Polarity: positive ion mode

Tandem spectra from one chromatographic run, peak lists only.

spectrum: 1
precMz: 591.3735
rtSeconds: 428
mz: [133.077, 159.111, 171.142, 203.128, 229.076, 257.184, 278.138, 283.264, 284.261, 318.733, 329.734, 333.181, 411.361, 412.359, 414.220, 415.334, 451.789, 491.960, 547.355, 558.288, 580.381, 580.881, 588.374, 588.912, 589.373, 589.429, 589.680, 591.374]
I: [4, 2, 3, 2, 3, 3, 2, 27, 2, 2, 2, 2, 15, 4, 2, 2, 3, 3, 2, 2, 3, 4, 2, 3, 11, 100, 2, 54]

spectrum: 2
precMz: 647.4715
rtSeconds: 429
mz: [97.101, 147.095, 148.106, 175.129, 181.036, 186.120, 229.110, 234.058, 283.267, 315.085, 317.230, 353.356, 406.278, 451.797, 479.327, 526.361, 568.363, 580.806, 594.327, 621.877, 639.919, 644.002, 644.434, 645.019, 645.412, 645.441, 645.964, 647.471]
I: [2, 2, 2, 2, 1, 1, 1, 1, 2, 2, 1, 1, 1, 1, 2, 1, 1, 1, 2, 1, 1, 2, 4, 3, 3, 2, 2, 100]

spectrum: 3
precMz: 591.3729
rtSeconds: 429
mz: [81.069, 89.061, 133.093, 139.145, 145.015, 145.117, 154.077, 173.130, 191.180, 218.115, 224.015, 241.133, 254.146, 283.265, 284.264, 311.171, 411.360, 412.368, 459.511, 465.751, 498.277, 508.414, 580.372, 588.372, 589.333, 589.430, 589.858, 591.371]
I: [3, 3, 6, 3, 3, 3, 3, 3, 3, 3, 3, 3, 3, 24, 6, 3, 19, 6, 3, 3, 3, 3, 3, 3, 4, 100, 3, 59]

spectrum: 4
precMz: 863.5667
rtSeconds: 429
mz: [89.056, 131.100, 177.111, 195.124, 258.133, 271.240, 276.008, 284.262, 290.132, 309.278, 311.305, 325.271, 345.306, 367.201, 394.318, 400.298, 416.349, 418.342, 467.282, 581.315, 743.404, 798.513, 838.784, 845.637, 860.573, 860.646, 861.515, 863.566]
I: [5, 3, 7, 3, 3, 4, 4, 3, 4, 5, 3, 3, 3, 4, 3, 4, 3, 3, 3, 4, 4, 4, 4, 4, 9, 7, 5, 100]

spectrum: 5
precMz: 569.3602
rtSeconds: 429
mz: [85.100, 89.057, 95.077, 99.118, 135.123, 147.102, 176.972, 219.125, 283.265, 284.267, 285.271, 295.104, 325.247, 329.236, 329.294, 359.246, 441.282, 469.333, 502.297, 509.327, 537.498, 537.837, 540.852, 566.371, 566.879, 567.384, 567.825, 569.360]
I: [3, 3, 2, 3, 3, 3, 2, 3, 13, 6, 2, 2, 2, 3, 4, 3, 2, 2, 2, 4, 2, 3, 2, 2, 4, 9, 3, 100]

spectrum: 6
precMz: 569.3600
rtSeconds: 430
mz: [87.065, 87.076, 89.056, 102.064, 133.086, 143.105, 147.106, 149.136, 180.148, 199.122, 227.243, 232.126, 247.174, 283.264, 288.130, 290.271, 322.187, 388.249, 547.346, 551.447, 558.390, 558.858, 559.350, 566.374, 567.347, 567.388, 567.840, 569.359]
I: [4, 4, 5, 5, 15, 4, 5, 5, 4, 7, 5, 6, 6, 24, 5, 4, 5, 4, 4, 5, 10, 4, 5, 4, 10, 22, 5, 100]

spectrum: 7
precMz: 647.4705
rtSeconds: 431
mz: [89.060, 117.087, 133.085, 180.141, 195.097, 203.186, 208.109, 213.147, 233.071, 283.278, 307.266, 311.315, 343.011, 378.784, 441.338, 445.789, 491.660, 531.324, 613.402, 643.460, 644.008, 644.105, 644.441, 644.528, 645.093, 645.363, 645.445, 647.470]
I: [1, 1, 2, 1, 1, 1, 1, 1, 1, 1, 1, 1, 1, 1, 1, 1, 1, 1, 2, 1, 3, 1, 2, 2, 1, 2, 2, 100]

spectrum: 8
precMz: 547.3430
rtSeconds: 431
mz: [89.065, 114.132, 133.085, 189.042, 235.114, 247.085, 279.178, 283.261, 305.744, 311.287, 318.195, 330.310, 377.225, 397.206, 417.242, 426.208, 459.253, 484.317, 493.987, 503.298, 518.848, 534.163, 536.308, 544.366, 545.329, 545.400, 545.831, 547.349]
I: [7, 7, 8, 6, 7, 7, 5, 18, 5, 6, 5, 5, 6, 4, 4, 5, 4, 5, 4, 5, 6, 5, 5, 7, 10, 100, 7, 79]

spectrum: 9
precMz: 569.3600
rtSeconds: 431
mz: [95.084, 124.044, 133.088, 155.183, 182.123, 192.131, 198.206, 205.145, 227.136, 283.265, 283.968, 284.260, 329.224, 368.357, 384.325, 405.050, 491.271, 507.232, 537.356, 548.418, 554.323, 554.421, 558.370, 564.886, 566.977, 567.386, 567.438, 569.362]
I: [9, 9, 12, 9, 7, 7, 7, 6, 10, 34, 7, 10, 9, 8, 6, 7, 7, 6, 8, 7, 7, 6, 13, 8, 6, 39, 6, 100]

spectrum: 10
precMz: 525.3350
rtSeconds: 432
mz: [89.057, 99.117, 114.058, 124.081, 131.106, 145.101, 177.005, 178.129, 221.191, 239.147, 271.173, 283.263, 284.257, 284.282, 285.272, 287.248, 309.282, 315.278, 327.243, 430.316, 445.391, 487.344, 499.803, 522.966, 523.327, 523.364, 523.819, 525.337]
I: [10, 6, 5, 5, 5, 5, 5, 9, 5, 6, 8, 41, 6, 6, 6, 5, 5, 6, 6, 5, 7, 6, 7, 5, 25, 31, 11, 100]

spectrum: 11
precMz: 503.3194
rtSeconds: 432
mz: [95.082, 97.100, 125.132, 133.086, 134.086, 161.016, 177.109, 183.213, 199.126, 217.122, 266.185, 268.169, 271.262, 283.264, 310.285, 458.898, 463.231, 465.292, 471.811, 474.311, 500.843, 501.321, 501.374, 501.815, 503.320]
I: [5, 4, 4, 8, 9, 5, 4, 4, 4, 4, 5, 5, 6, 17, 6, 3, 5, 3, 5, 3, 5, 13, 100, 13, 48]

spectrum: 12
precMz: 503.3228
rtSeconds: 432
mz: [85.099, 89.059, 135.104, 141.180, 154.944, 177.109, 199.127, 229.071, 275.029, 283.257, 283.301, 284.270, 326.309, 328.184, 333.208, 334.184, 373.716, 377.330, 455.324, 481.270, 482.309, 489.853, 492.821, 500.303, 501.284, 501.375, 501.783, 503.321]
I: [3, 8, 4, 8, 4, 4, 4, 6, 6, 28, 4, 4, 4, 4, 4, 4, 6, 5, 5, 6, 5, 5, 4, 6, 5, 68, 6, 100]

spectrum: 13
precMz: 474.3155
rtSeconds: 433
mz: [87.042, 89.058, 99.116, 123.118, 162.106, 181.043, 195.105, 227.235, 236.184, 257.185, 261.113, 283.169, 307.105, 309.235, 309.281, 340.208, 364.175, 368.211, 389.443, 414.426, 417.180, 423.179, 455.358, 463.323, 471.321, 471.360, 472.369, 474.315]
I: [8, 6, 12, 8, 6, 9, 7, 8, 13, 6, 10, 6, 8, 7, 10, 8, 8, 6, 7, 6, 8, 9, 9, 7, 17, 26, 15, 100]

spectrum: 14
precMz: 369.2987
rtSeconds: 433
mz: [106.073, 109.067, 233.075, 240.072, 263.240, 271.084, 309.276, 367.197, 369.300]
I: [4, 6, 5, 8, 5, 5, 7, 4, 100]

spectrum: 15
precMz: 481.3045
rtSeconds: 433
mz: [85.105, 89.058, 97.099, 113.131, 123.113, 124.081, 131.066, 133.089, 171.139, 203.117, 231.142, 245.160, 283.235, 283.267, 310.199, 312.887, 313.215, 343.198, 361.216, 365.321, 395.311, 444.361, 445.359, 455.287, 479.285, 479.343, 479.790, 481.307]
I: [14, 19, 6, 6, 7, 8, 7, 18, 6, 7, 6, 9, 9, 25, 11, 6, 8, 6, 8, 6, 7, 9, 6, 9, 7, 42, 8, 100]

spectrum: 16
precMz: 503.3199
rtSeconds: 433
mz: [86.104, 89.057, 112.119, 180.984, 218.077, 225.007, 227.959, 239.238, 265.251, 283.267, 284.268, 287.144, 309.025, 375.312, 377.249, 441.339, 457.269, 485.365, 492.324, 492.827, 501.270, 501.369, 503.319]
I: [6, 15, 6, 4, 5, 5, 4, 4, 5, 28, 6, 4, 7, 5, 5, 6, 5, 4, 5, 6, 6, 27, 100]

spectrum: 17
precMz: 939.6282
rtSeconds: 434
mz: [228.915, 257.019, 271.055, 276.211, 283.256, 356.956, 480.319, 484.284, 501.344, 501.376, 502.955, 530.326, 536.789, 555.261, 609.323, 631.432, 709.354, 735.430, 738.915, 932.049, 934.448, 935.577, 935.699, 935.973, 936.598, 937.585, 937.739, 939.624]
I: [4, 4, 4, 4, 5, 3, 3, 3, 3, 6, 4, 4, 4, 4, 4, 3, 3, 3, 3, 5, 3, 8, 5, 3, 8, 5, 3, 100]

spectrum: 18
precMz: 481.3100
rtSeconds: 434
mz: [101.061, 105.054, 107.048, 107.069, 133.081, 134.084, 145.091, 147.103, 165.133, 177.112, 199.148, 223.070, 235.158, 254.823, 283.266, 297.084, 301.271, 309.305, 311.183, 355.241, 443.351, 444.354, 444.400, 461.254, 478.301, 479.294, 479.329, 481.309]
I: [5, 4, 4, 5, 4, 5, 5, 5, 4, 16, 4, 7, 4, 5, 22, 4, 5, 6, 5, 8, 4, 5, 5, 7, 5, 4, 6, 100]

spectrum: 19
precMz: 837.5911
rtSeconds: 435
mz: [133.073, 145.093, 163.024, 165.117, 269.136, 283.178, 309.205, 403.252, 463.375, 464.254, 471.161, 478.296, 536.178, 626.288, 652.527, 746.922, 775.473, 775.540, 800.537, 801.247, 833.019, 833.506, 833.558, 833.690, 834.484, 834.544, 834.618, 837.589]
I: [3, 3, 3, 3, 3, 4, 3, 3, 3, 3, 3, 3, 3, 3, 3, 3, 7, 3, 3, 3, 3, 6, 6, 3, 6, 4, 4, 100]

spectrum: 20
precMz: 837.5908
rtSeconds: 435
mz: [259.006, 259.206, 309.272, 367.208, 391.184, 440.282, 465.210, 469.022, 565.320, 569.298, 629.415, 639.389, 653.544, 656.570, 667.431, 675.455, 699.355, 721.409, 731.929, 763.398, 779.578, 784.528, 790.469, 812.040, 833.630, 834.543, 835.589, 837.593]
I: [3, 2, 2, 3, 2, 2, 3, 2, 2, 2, 3, 2, 2, 2, 3, 2, 2, 2, 2, 3, 4, 2, 2, 2, 3, 2, 6, 100]

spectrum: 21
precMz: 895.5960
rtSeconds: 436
mz: [131.067, 222.032, 245.132, 283.265, 284.265, 285.266, 365.140, 459.319, 481.890, 482.917, 529.303, 560.325, 613.404, 635.635, 638.998, 643.394, 644.020, 764.388, 861.172, 873.030, 891.572, 891.635, 892.583, 892.659, 893.511, 893.637, 894.030, 895.601]
I: [2, 3, 3, 9, 3, 3, 3, 3, 3, 3, 4, 3, 3, 3, 3, 3, 3, 3, 3, 3, 6, 4, 7, 5, 4, 6, 3, 100]

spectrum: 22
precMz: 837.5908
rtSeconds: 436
mz: [199.130, 231.118, 271.063, 309.275, 310.292, 323.110, 325.277, 377.212, 416.340, 475.274, 517.360, 524.564, 541.360, 593.854, 673.517, 689.399, 710.475, 786.017, 794.835, 817.404, 825.520, 831.519, 833.502, 833.639, 833.998, 835.467, 835.589, 837.587]
I: [3, 3, 3, 4, 3, 2, 4, 3, 3, 3, 3, 3, 3, 3, 3, 3, 4, 3, 3, 3, 3, 4, 3, 6, 6, 3, 3, 100]

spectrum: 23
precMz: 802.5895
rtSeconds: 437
mz: [85.098, 113.128, 127.078, 131.069, 133.086, 207.916, 237.261, 283.266, 284.271, 303.190, 309.195, 329.310, 417.227, 473.227, 523.740, 562.380, 598.405, 617.591, 656.408, 673.287, 700.928, 718.572, 718.962, 759.995, 785.575, 799.470, 800.528, 802.594]
I: [5, 6, 5, 9, 9, 5, 5, 100, 21, 5, 6, 7, 6, 5, 5, 5, 5, 6, 5, 5, 5, 8, 5, 5, 7, 6, 11, 55]

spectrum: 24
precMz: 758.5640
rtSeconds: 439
mz: [131.973, 133.086, 147.099, 184.077, 228.998, 241.246, 283.264, 284.271, 285.263, 311.170, 311.300, 331.162, 333.265, 503.290, 507.268, 517.328, 571.008, 677.436, 681.917, 722.397, 738.327, 741.545, 755.430, 755.476, 755.958, 755.993, 756.482, 758.567]
I: [4, 22, 4, 5, 5, 4, 100, 38, 7, 5, 10, 5, 5, 5, 6, 5, 5, 5, 5, 5, 6, 5, 8, 10, 6, 5, 5, 86]

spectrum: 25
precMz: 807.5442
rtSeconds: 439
mz: [86.095, 133.088, 183.097, 184.075, 193.119, 207.050, 283.264, 309.279, 312.878, 341.036, 405.291, 559.903, 619.329, 719.488, 749.524, 762.432, 793.032, 803.497, 803.582, 803.705, 803.959, 804.520, 804.592, 805.029, 805.494, 805.544, 805.587, 807.542]
I: [1, 1, 2, 1, 1, 1, 3, 2, 1, 1, 1, 1, 1, 2, 1, 1, 1, 2, 2, 1, 2, 2, 1, 1, 2, 2, 2, 100]

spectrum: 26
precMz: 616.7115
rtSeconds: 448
mz: [133.084, 215.128, 243.941, 245.939, 246.923, 247.933, 250.911, 267.939, 268.985, 285.956, 289.942, 309.281, 311.295, 312.300, 329.954, 331.951, 393.970, 395.972, 413.979, 455.982, 475.986, 477.988, 540.006, 558.017, 613.427, 614.436, 615.059, 616.713]
I: [7, 7, 9, 6, 16, 8, 8, 11, 5, 6, 9, 6, 33, 9, 8, 8, 6, 6, 13, 9, 7, 14, 24, 12, 100, 56, 7, 46]

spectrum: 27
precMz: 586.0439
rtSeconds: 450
mz: [89.057, 97.097, 124.123, 133.086, 145.103, 177.108, 196.086, 221.144, 267.274, 299.725, 309.282, 311.266, 311.296, 312.294, 319.144, 331.166, 353.225, 362.013, 365.758, 377.205, 421.242, 567.650, 569.307, 578.388, 580.376, 583.379, 583.676, 584.386]
I: [26, 12, 10, 25, 10, 18, 9, 20, 28, 10, 26, 16, 61, 18, 18, 9, 10, 12, 11, 13, 13, 13, 13, 15, 17, 100, 12, 84]

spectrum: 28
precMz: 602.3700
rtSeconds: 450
mz: [89.059, 134.089, 144.078, 166.088, 177.118, 254.139, 276.154, 309.281, 311.294, 351.867, 374.262, 416.361, 437.240, 437.311, 491.093, 584.535, 595.042, 598.899, 599.424, 599.863, 600.727, 602.369]
I: [6, 13, 10, 15, 6, 11, 7, 28, 75, 6, 6, 6, 7, 6, 7, 8, 6, 18, 11, 7, 15, 100]

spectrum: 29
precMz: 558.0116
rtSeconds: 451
mz: [83.095, 89.058, 99.084, 133.086, 144.077, 188.109, 189.104, 209.114, 243.120, 283.273, 309.279, 311.298, 312.299, 321.735, 323.849, 339.977, 549.444, 554.348, 554.866, 555.362, 555.395, 556.370, 556.401, 558.009]
I: [6, 24, 6, 8, 6, 6, 7, 6, 7, 8, 10, 38, 20, 7, 7, 8, 6, 8, 26, 7, 8, 10, 10, 100]

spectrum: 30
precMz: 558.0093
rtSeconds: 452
mz: [80.053, 85.104, 89.061, 133.085, 144.073, 165.161, 179.179, 188.107, 254.146, 263.133, 265.143, 276.155, 299.205, 309.275, 311.294, 330.309, 343.250, 354.226, 461.928, 539.337, 551.022, 554.109, 554.344, 554.853, 555.360, 555.854, 556.352, 558.012]
I: [7, 8, 13, 8, 8, 7, 8, 8, 9, 7, 10, 7, 7, 11, 45, 8, 7, 8, 12, 8, 7, 8, 11, 40, 23, 9, 9, 100]

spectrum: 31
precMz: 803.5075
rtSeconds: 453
mz: [117.091, 133.087, 153.082, 159.102, 168.107, 169.084, 177.115, 188.100, 261.131, 305.155, 309.279, 311.296, 312.300, 349.202, 452.345, 595.348, 628.365, 792.508, 793.519, 799.160, 799.560, 800.500, 800.536, 800.718, 801.029, 801.105, 801.529, 803.504]
I: [3, 6, 3, 2, 4, 3, 4, 3, 3, 3, 2, 31, 9, 3, 2, 3, 2, 4, 4, 2, 4, 5, 4, 3, 44, 3, 33, 100]

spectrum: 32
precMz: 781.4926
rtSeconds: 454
mz: [89.058, 98.983, 102.068, 133.098, 137.101, 140.082, 144.077, 155.098, 311.293, 312.299, 387.778, 407.287, 420.227, 441.269, 497.854, 533.844, 561.815, 637.375, 694.271, 737.450, 772.032, 777.535, 777.598, 778.547, 779.015, 779.517, 779.588, 781.489]
I: [3, 2, 2, 3, 2, 2, 3, 2, 43, 6, 2, 3, 2, 4, 3, 3, 2, 2, 3, 3, 3, 9, 3, 6, 29, 32, 4, 100]

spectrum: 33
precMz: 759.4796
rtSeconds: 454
mz: [89.064, 99.044, 103.076, 133.083, 164.106, 177.120, 221.140, 254.143, 287.149, 289.095, 309.192, 311.260, 311.296, 312.303, 313.292, 321.193, 429.286, 487.379, 553.377, 573.200, 726.488, 730.952, 748.486, 755.479, 756.550, 756.999, 757.501, 759.481]
I: [3, 2, 2, 5, 3, 6, 5, 4, 2, 2, 5, 4, 40, 9, 3, 3, 3, 2, 2, 3, 2, 3, 8, 3, 3, 21, 28, 100]

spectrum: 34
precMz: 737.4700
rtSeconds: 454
mz: [89.058, 124.084, 133.086, 177.117, 183.074, 193.075, 199.133, 210.117, 265.155, 309.276, 311.293, 312.308, 437.297, 499.338, 514.967, 563.679, 691.309, 726.496, 726.969, 733.518, 734.508, 734.538, 734.994, 735.195, 735.296, 735.387, 735.489, 737.463]
I: [5, 3, 6, 7, 3, 3, 4, 3, 3, 7, 48, 5, 3, 3, 3, 3, 3, 6, 5, 9, 3, 4, 28, 3, 3, 3, 28, 100]

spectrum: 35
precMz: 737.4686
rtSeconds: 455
mz: [117.094, 133.085, 134.090, 166.099, 177.113, 221.111, 232.135, 264.249, 296.199, 309.274, 311.298, 312.299, 313.295, 463.067, 464.993, 605.495, 662.414, 715.807, 723.997, 727.491, 733.505, 734.495, 734.541, 734.987, 735.411, 735.491, 735.558, 737.464]
I: [2, 9, 4, 2, 3, 2, 2, 2, 2, 3, 21, 9, 2, 2, 2, 2, 3, 3, 2, 4, 3, 5, 2, 21, 2, 19, 4, 100]

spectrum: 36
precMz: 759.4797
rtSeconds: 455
mz: [157.026, 166.088, 193.126, 199.112, 233.006, 243.150, 267.717, 298.166, 310.065, 311.292, 312.293, 329.191, 337.238, 369.170, 398.726, 441.282, 441.372, 464.245, 682.592, 693.906, 726.520, 745.454, 748.485, 748.968, 756.594, 756.998, 757.500, 759.477]
I: [2, 6, 3, 4, 2, 3, 3, 3, 3, 35, 7, 3, 3, 2, 2, 3, 3, 4, 3, 4, 3, 2, 4, 3, 2, 19, 29, 100]

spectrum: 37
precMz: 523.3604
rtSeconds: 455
mz: [80.945, 89.059, 99.117, 131.103, 138.063, 155.105, 195.945, 211.084, 247.925, 258.107, 271.268, 275.111, 276.278, 285.268, 309.174, 309.282, 310.280, 311.296, 312.305, 313.271, 325.202, 332.208, 415.256, 503.404, 504.399, 507.431, 521.349, 523.363]
I: [3, 3, 4, 2, 3, 5, 4, 6, 3, 2, 2, 2, 2, 2, 3, 15, 10, 8, 5, 5, 3, 2, 3, 3, 3, 6, 15, 100]

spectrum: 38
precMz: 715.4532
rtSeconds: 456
mz: [89.059, 118.094, 144.076, 155.101, 185.026, 199.125, 245.147, 251.083, 251.187, 283.264, 298.174, 311.297, 312.286, 313.303, 325.184, 375.223, 387.273, 477.325, 497.843, 619.541, 704.453, 712.976, 713.353, 713.474, 713.559, 713.929, 715.452]
I: [3, 1, 2, 2, 2, 3, 2, 1, 2, 2, 4, 26, 5, 3, 2, 2, 2, 2, 2, 2, 3, 27, 2, 20, 3, 1, 100]

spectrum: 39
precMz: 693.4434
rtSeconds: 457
mz: [89.059, 178.116, 249.042, 254.133, 311.294, 312.301, 359.256, 443.371, 444.387, 456.313, 514.332, 527.357, 545.346, 573.379, 593.439, 598.444, 628.478, 644.262, 682.448, 689.445, 689.489, 689.550, 690.437, 690.485, 690.532, 690.964, 691.464, 693.442]
I: [3, 2, 2, 3, 40, 9, 2, 2, 2, 2, 2, 2, 3, 2, 2, 2, 2, 2, 4, 2, 4, 2, 5, 7, 4, 19, 25, 100]

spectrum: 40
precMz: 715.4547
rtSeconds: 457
mz: [89.061, 101.057, 119.084, 133.087, 134.091, 149.129, 155.097, 157.102, 177.116, 221.166, 298.167, 309.268, 311.297, 312.306, 482.397, 531.675, 573.811, 632.391, 641.355, 661.459, 679.425, 688.247, 705.463, 712.455, 712.661, 712.978, 713.483, 715.455]
I: [4, 3, 3, 6, 3, 3, 2, 2, 3, 3, 3, 3, 33, 13, 2, 2, 3, 3, 3, 3, 3, 3, 2, 7, 3, 26, 19, 100]

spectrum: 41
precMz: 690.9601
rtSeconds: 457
mz: [89.057, 133.084, 144.087, 172.068, 177.111, 227.127, 265.240, 271.262, 308.201, 311.293, 312.295, 365.252, 415.181, 520.944, 570.827, 608.330, 629.353, 633.479, 638.309, 651.318, 671.830, 680.451, 682.457, 682.955, 687.441, 687.929, 688.473, 690.958]
I: [7, 9, 11, 9, 13, 8, 8, 8, 8, 100, 21, 7, 7, 7, 7, 8, 12, 8, 7, 9, 6, 6, 10, 9, 13, 6, 13, 54]

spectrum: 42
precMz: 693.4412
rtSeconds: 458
mz: [89.057, 113.060, 114.053, 133.087, 143.104, 243.160, 267.266, 289.132, 311.296, 312.305, 329.308, 465.258, 557.374, 569.313, 597.115, 617.387, 623.188, 627.912, 682.441, 682.948, 689.475, 689.941, 690.442, 690.489, 690.964, 691.462, 691.751, 693.441]
I: [4, 2, 2, 3, 2, 2, 2, 2, 27, 8, 3, 2, 3, 2, 2, 2, 2, 2, 5, 3, 3, 2, 4, 7, 30, 22, 2, 100]

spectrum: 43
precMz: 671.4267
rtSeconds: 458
mz: [89.058, 122.076, 133.085, 144.078, 167.124, 175.025, 177.109, 197.226, 221.140, 239.235, 265.028, 280.962, 311.295, 312.295, 321.227, 387.276, 399.373, 428.274, 443.431, 481.274, 595.330, 660.947, 661.408, 667.388, 668.417, 668.951, 669.453, 671.429]
I: [3, 3, 7, 3, 2, 2, 3, 2, 5, 2, 2, 2, 48, 3, 2, 3, 3, 2, 2, 2, 4, 6, 3, 4, 3, 21, 10, 100]

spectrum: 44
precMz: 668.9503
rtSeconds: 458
mz: [89.057, 95.073, 133.086, 136.123, 184.075, 188.117, 199.148, 200.128, 205.144, 254.152, 265.163, 289.158, 297.276, 311.294, 312.288, 343.253, 343.751, 365.266, 429.251, 628.415, 657.948, 660.436, 661.945, 665.295, 666.106, 666.479, 667.415, 668.953]
I: [9, 6, 9, 6, 18, 5, 6, 7, 5, 7, 6, 6, 8, 100, 7, 8, 7, 7, 6, 6, 7, 6, 8, 6, 9, 7, 12, 41]

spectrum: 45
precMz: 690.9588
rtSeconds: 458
mz: [89.059, 133.089, 188.092, 199.127, 221.140, 259.181, 297.188, 311.295, 312.295, 313.301, 354.751, 387.763, 408.240, 455.298, 471.310, 489.375, 507.297, 523.353, 537.083, 543.917, 546.351, 643.908, 683.381, 687.393, 687.895, 688.989, 689.425, 690.958]
I: [12, 9, 6, 10, 8, 8, 7, 100, 13, 6, 8, 6, 8, 9, 6, 6, 9, 7, 6, 6, 6, 8, 11, 7, 7, 14, 8, 41]

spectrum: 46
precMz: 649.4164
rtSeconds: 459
mz: [80.055, 89.056, 117.089, 121.108, 133.087, 144.067, 155.098, 180.095, 187.096, 204.157, 289.059, 311.297, 312.304, 313.294, 332.990, 377.199, 420.229, 443.387, 529.321, 629.642, 638.433, 638.918, 645.434, 645.918, 646.466, 646.938, 647.437, 649.417]
I: [3, 3, 2, 3, 8, 3, 3, 2, 3, 2, 2, 33, 7, 3, 3, 2, 2, 2, 3, 3, 4, 5, 3, 4, 6, 16, 12, 100]

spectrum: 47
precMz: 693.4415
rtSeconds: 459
mz: [123.076, 155.101, 177.111, 217.046, 232.138, 283.274, 285.052, 286.284, 310.284, 311.298, 331.168, 401.139, 403.769, 438.332, 472.326, 509.330, 513.348, 515.369, 524.937, 549.836, 689.487, 689.922, 690.486, 690.532, 690.963, 691.470, 691.519, 693.442]
I: [4, 5, 6, 6, 4, 4, 4, 4, 4, 44, 4, 4, 4, 4, 4, 4, 4, 5, 4, 4, 11, 6, 13, 18, 26, 18, 8, 100]

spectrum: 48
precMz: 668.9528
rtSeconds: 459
mz: [89.056, 133.085, 149.134, 184.072, 232.131, 267.145, 276.159, 297.280, 311.295, 312.303, 315.287, 353.152, 356.323, 377.219, 470.353, 535.675, 552.390, 567.355, 635.944, 658.474, 658.980, 660.931, 665.424, 665.929, 666.195, 666.456, 667.400, 668.951]
I: [16, 13, 8, 17, 6, 8, 7, 9, 100, 40, 8, 8, 7, 8, 7, 6, 9, 9, 7, 8, 8, 8, 9, 7, 7, 12, 9, 80]

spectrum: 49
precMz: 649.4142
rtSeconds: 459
mz: [89.059, 108.083, 133.082, 185.115, 199.127, 227.138, 251.115, 254.142, 276.163, 283.183, 285.281, 311.292, 312.306, 333.208, 369.232, 409.235, 416.798, 424.370, 612.373, 638.927, 639.413, 646.411, 646.455, 646.936, 647.280, 647.405, 647.467, 649.414]
I: [6, 3, 5, 2, 3, 4, 3, 2, 2, 2, 3, 27, 9, 4, 3, 3, 4, 2, 2, 4, 3, 4, 20, 7, 3, 7, 8, 100]

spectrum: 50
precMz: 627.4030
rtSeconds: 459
mz: [133.085, 145.025, 232.134, 240.928, 254.143, 261.058, 276.160, 301.272, 309.278, 311.295, 311.949, 312.204, 312.295, 427.305, 439.329, 531.833, 553.651, 618.359, 622.464, 623.872, 624.030, 624.342, 624.927, 625.017, 625.377, 625.428, 625.577, 627.402]
I: [9, 4, 4, 3, 4, 3, 3, 4, 3, 25, 4, 3, 8, 3, 3, 3, 3, 3, 3, 4, 31, 3, 15, 4, 4, 17, 4, 100]

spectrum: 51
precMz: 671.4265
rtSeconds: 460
mz: [177.112, 186.119, 189.106, 221.134, 235.151, 256.968, 276.157, 311.296, 312.292, 315.166, 364.206, 479.262, 484.385, 485.349, 531.856, 553.384, 577.396, 627.887, 638.923, 660.449, 660.939, 663.286, 668.130, 668.440, 668.942, 668.994, 669.451, 671.427]
I: [7, 4, 3, 5, 3, 3, 5, 41, 12, 3, 3, 3, 3, 4, 3, 4, 3, 3, 3, 5, 3, 3, 4, 3, 27, 6, 23, 100]
